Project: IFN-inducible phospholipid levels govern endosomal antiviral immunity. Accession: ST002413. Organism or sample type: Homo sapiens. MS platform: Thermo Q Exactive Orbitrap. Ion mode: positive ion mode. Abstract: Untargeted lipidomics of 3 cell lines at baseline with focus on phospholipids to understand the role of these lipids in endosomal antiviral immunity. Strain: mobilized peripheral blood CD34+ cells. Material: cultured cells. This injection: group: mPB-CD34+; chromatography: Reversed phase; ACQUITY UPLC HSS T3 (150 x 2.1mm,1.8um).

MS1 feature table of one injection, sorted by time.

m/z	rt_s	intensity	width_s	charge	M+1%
244.0607	644	1.0e4	16	-	-
540.5354	645	3.7e4	5	-	-
127.1272	645	3.4e4	61	-	-
221.9795	645	2.9e4	117	-	-
383.3161	645	1.5e4	4	-	-
220.9593	645	1.2e4	28	-	-
233.0544	645	1.1e4	15	-	-
225.1487	645	1.1e4	4	-	-
175.9548	645	1.0e4	14	-	-
929.6746	645	9.8e3	8	-	-
758.6080	646	1.6e4	6	-	-
700.5720	646	1.5e4	31	-	-
213.9663	646	1.2e4	28	-	-
834.6368	647	1.9e4	5	-	-
139.0503	647	1.2e4	14	-	-
715.6256	647	1.2e4	4	-	-
724.5394	647	1.2e4	12	-	-
137.0797	647	1.0e4	14	-	-
336.3260	647	9.8e3	7	-	-
812.6976	647	5.0e4	5	-	-
700.2535	647	4.5e4	5	-	-
654.5667	647	4.2e4	6	1	43
758.2217	647	3.1e4	5	-	-
808.6201	647	2.0e4	9	-	-
227.9965	647	1.6e4	90	-	-
215.0039	647	1.4e4	49	-	-
217.0008	647	1.3e4	45	-	-
216.9814	647	1.1e4	14	-	-
127.1632	647	9.0e3	4	-	-
692.6550	649	4.8e4	4	1	51
674.5564	649	2.2e4	10	-	-
714.6230	649	2.5e4	9	-	-
283.2634	649	2.3e4	516	-	-
227.0014	649	2.2e4	93	-	-
199.9565	649	1.8e4	83	-	-
665.5741	649	1.6e4	32	-	-
296.0678	649	1.5e4	44	-	-
197.2108	649	1.2e4	76	-	-
174.1491	649	1.1e4	10	-	-
473.2655	649	1.1e4	8	-	-
